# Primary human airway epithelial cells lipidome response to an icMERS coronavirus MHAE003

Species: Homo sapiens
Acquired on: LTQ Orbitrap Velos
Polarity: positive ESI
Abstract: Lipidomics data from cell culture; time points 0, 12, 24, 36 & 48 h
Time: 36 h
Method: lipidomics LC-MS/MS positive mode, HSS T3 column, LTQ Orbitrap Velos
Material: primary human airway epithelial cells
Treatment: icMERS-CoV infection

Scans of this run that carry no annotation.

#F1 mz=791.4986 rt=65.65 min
m=775.0657 i=100 | m=607.7378 i=91 | m=775.7255 i=69 | m=736.7693 i=60 | m=322.1096 i=46 | m=773.9927 i=26 | m=323.0785 i=24 | m=668.9027 i=17 | m=606.7975 i=16 | m=762.8661 i=15 | m=735.8870 i=10 | m=651.8854 i=9 | m=605.7711 i=9 | m=184.1454 i=9

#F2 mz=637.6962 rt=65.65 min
m=620.6330 i=100 | m=284.2946 i=42 | m=266.2841 i=21 | m=354.3727 i=21 | m=602.6226 i=8 | m=302.3050 i=7 | m=95.0856 i=4 | m=97.1012 i=3

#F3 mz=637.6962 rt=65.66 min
m=620.8728 i=100

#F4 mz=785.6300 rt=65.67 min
m=767.9508 i=100 | m=668.8647 i=42 | m=184.1064 i=42 | m=766.9548 i=39 | m=725.9038 i=31 | m=390.4065 i=17 | m=393.3901 i=15 | m=391.4205 i=14 | m=653.8445 i=11 | m=726.9711 i=11 | m=749.9929 i=10 | m=728.0374 i=9 | m=768.8971 i=9 | m=644.9011 i=8

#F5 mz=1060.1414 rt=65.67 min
m=431.3032 i=100 | m=536.5754 i=64 | m=524.5761 i=51 | m=471.3331 i=20 | m=472.3389 i=18 | m=333.3274 i=10 | m=550.5910 i=9 | m=296.3299 i=8 | m=510.5576 i=8 | m=473.3466 i=8 | m=184.0723 i=6 | m=268.2983 i=6 | m=459.3366 i=5 | m=300.3267 i=5

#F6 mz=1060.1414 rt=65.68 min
m=524.7039 i=100 | m=536.7507 i=64 | m=431.4279 i=40 | m=1042.1543 i=17 | m=550.7925 i=15 | m=472.4849 i=11 | m=471.4788 i=8 | m=473.5338 i=7 | m=1028.0751 i=5 | m=475.5126 i=5 | m=510.8055 i=4 | m=446.4866 i=4 | m=1000.2284 i=4 | m=1043.1727 i=4

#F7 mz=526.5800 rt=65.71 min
m=507.8751 i=100 | m=508.8578 i=7

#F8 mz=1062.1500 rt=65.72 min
m=524.5758 i=100 | m=538.5925 i=62 | m=537.5790 i=30 | m=552.6058 i=23 | m=525.5798 i=23 | m=510.5593 i=22 | m=536.5721 i=17 | m=431.3045 i=14 | m=459.3349 i=13 | m=432.3062 i=13 | m=475.3306 i=13 | m=526.5793 i=11 | m=963.1135 i=5 | m=638.2502 i=4

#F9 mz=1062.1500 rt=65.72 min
m=524.7239 i=100 | m=538.7667 i=86 | m=525.7296 i=53 | m=537.7252 i=37 | m=526.7454 i=25 | m=552.8598 i=24 | m=510.7577 i=17 | m=1044.1016 i=14 | m=536.6948 i=13 | m=475.5625 i=9 | m=1030.0026 i=9 | m=432.4078 i=6 | m=701.8496 i=6 | m=431.4290 i=6

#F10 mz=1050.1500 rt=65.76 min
m=525.5797 i=100 | m=524.5760 i=50 | m=526.5830 i=50

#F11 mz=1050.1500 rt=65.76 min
m=525.7755 i=100 | m=524.8221 i=63 | m=526.7300 i=34

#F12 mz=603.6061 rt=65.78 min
m=585.8092 i=100 | m=567.7536 i=14 | m=519.7095 i=13 | m=505.6794 i=13 | m=491.6579 i=10 | m=393.4771 i=9 | m=533.6638 i=9 | m=547.7569 i=8 | m=584.9730 i=8 | m=586.7584 i=6 | m=557.7520 i=5 | m=545.7966 i=5 | m=501.7081 i=4 | m=573.8435 i=4

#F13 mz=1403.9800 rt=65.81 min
m=1386.5029 i=100 | m=802.7600 i=89 | m=881.3684 i=81 | m=1005.3289 i=78 | m=1213.1544 i=72 | m=551.6201 i=70 | m=1347.4010 i=65 | m=1343.4607 i=62 | m=853.7905 i=59 | m=1292.5106 i=56 | m=656.0697 i=53 | m=1245.7300 i=46 | m=702.0402 i=42 | m=780.0327 i=42

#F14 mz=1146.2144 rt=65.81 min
m=622.6484 i=100 | m=524.5759 i=54 | m=323.3300 i=22 | m=267.2682 i=14 | m=728.6466 i=4 | m=294.7953 i=3 | m=685.7040 i=3 | m=474.9854 i=3 | m=256.8885 i=3 | m=473.3787 i=3 | m=427.8942 i=3 | m=101.0143 i=3 | m=163.1950 i=3 | m=555.6312 i=3

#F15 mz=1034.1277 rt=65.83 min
m=524.5757 i=100 | m=510.5607 i=97 | m=296.3310 i=17 | m=268.2999 i=13 | m=254.2841 i=8 | m=506.5652 i=5 | m=492.5495 i=5

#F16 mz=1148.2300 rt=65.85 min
m=624.6630 i=100 | m=524.5758 i=41 | m=623.6531 i=27 | m=622.6483 i=19 | m=525.5767 i=9 | m=300.3240 i=8 | m=356.3915 i=7 | m=726.4116 i=6 | m=668.0300 i=5 | m=402.2528 i=5 | m=799.9750 i=5 | m=252.2815 i=5 | m=827.9091 i=5 | m=394.2190 i=4

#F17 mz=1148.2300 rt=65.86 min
m=624.8931 i=100 | m=623.8895 i=30 | m=622.8831 i=12 | m=524.7767 i=10

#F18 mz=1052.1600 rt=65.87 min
m=526.5830 i=100 | m=525.5796 i=67 | m=527.5859 i=66 | m=524.5754 i=17 | m=528.5885 i=17

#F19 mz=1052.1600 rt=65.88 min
m=526.7648 i=100 | m=525.7800 i=73 | m=527.7434 i=62 | m=524.7565 i=20 | m=528.7523 i=15

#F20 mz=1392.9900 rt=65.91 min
m=1220.6174 i=100 | m=791.2769 i=76 | m=1356.7090 i=59 | m=1092.2417 i=57 | m=1114.1580 i=47 | m=1272.8014 i=45 | m=1248.4594 i=41 | m=1010.2795 i=35 | m=605.7632 i=34 | m=1334.7312 i=34 | m=618.7576 i=32 | m=1235.4022 i=30 | m=1365.3101 i=29 | m=1376.5577 i=28

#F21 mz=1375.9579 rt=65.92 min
m=1332.3234 i=100 | m=1358.8390 i=85 | m=965.1405 i=85 | m=1101.5668 i=73 | m=669.2692 i=67 | m=1213.4174 i=58 | m=1173.1123 i=54 | m=613.5042 i=54 | m=1248.5851 i=47 | m=1120.3280 i=45 | m=1132.7386 i=43 | m=1317.5073 i=42 | m=717.8489 i=42 | m=337.8546 i=39

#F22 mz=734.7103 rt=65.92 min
m=716.9650 i=100 | m=184.1143 i=86 | m=717.8965 i=61 | m=676.7495 i=59 | m=715.9244 i=37 | m=658.9586 i=31 | m=491.5820 i=29 | m=699.8706 i=21 | m=547.6597 i=18 | m=690.0448 i=13 | m=677.8130 i=12 | m=493.6587 i=12 | m=517.6131 i=11 | m=678.8824 i=10

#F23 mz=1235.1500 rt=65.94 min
m=710.8984 i=100 | m=524.8174 i=80 | m=1203.3259 i=75 | m=711.7867 i=70 | m=605.6624 i=60 | m=632.7307 i=50 | m=1217.1708 i=34 | m=1063.3281 i=34 | m=604.6415 i=33 | m=577.7639 i=26 | m=606.7391 i=25 | m=674.7532 i=25 | m=1208.3512 i=25 | m=630.6106 i=23

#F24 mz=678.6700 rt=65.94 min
m=660.8830 i=100 | m=620.8368 i=22 | m=661.8732 i=17 | m=659.8704 i=8 | m=578.7842 i=5 | m=622.7201 i=3

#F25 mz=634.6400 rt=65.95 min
m=265.2719 i=100 | m=264.2686 i=77 | m=266.2752 i=35 | m=283.2823 i=23 | m=634.6359 i=17 | m=282.2792 i=16 | m=253.2717 i=12 | m=268.3000 i=11 | m=616.6358 i=11 | m=252.2683 i=10 | m=284.2853 i=9 | m=293.3029 i=7 | m=592.6395 i=5 | m=292.2994 i=4

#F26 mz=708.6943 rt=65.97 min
m=690.9314 i=100 | m=439.5377 i=60 | m=652.7166 i=48 | m=651.7117 i=44 | m=691.8507 i=39 | m=467.5384 i=34 | m=650.8544 i=31 | m=689.9030 i=24 | m=632.9086 i=19 | m=663.5560 i=14 | m=621.8732 i=13 | m=537.8033 i=12 | m=645.9275 i=11 | m=673.9443 i=11

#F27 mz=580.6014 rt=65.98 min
m=580.5938 i=100 | m=552.6072 i=35 | m=562.5909 i=29 | m=298.3104 i=27 | m=314.3416 i=13 | m=520.5814 i=9 | m=296.3309 i=4 | m=300.3256 i=3 | m=95.0855 i=2 | m=282.3158 i=2 | m=561.5771 i=2 | m=97.1012 i=2 | m=324.3630 i=2 | m=109.1012 i=1

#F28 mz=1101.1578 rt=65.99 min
m=578.8227 i=100 | m=527.6218 i=50 | m=524.8011 i=33 | m=499.5818 i=31 | m=471.5031 i=21 | m=1070.1133 i=18 | m=1084.2504 i=16 | m=541.5298 i=9 | m=1084.9565 i=9 | m=515.5184 i=8 | m=500.6620 i=7 | m=1053.5468 i=6 | m=501.6100 i=6 | m=517.6221 i=6

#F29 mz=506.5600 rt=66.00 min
m=296.6075 i=100 | m=268.5614 i=80

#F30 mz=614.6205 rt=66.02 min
m=265.0540 i=100 | m=596.8180 i=16 | m=595.9373 i=7 | m=597.7373 i=5 | m=497.8623 i=3
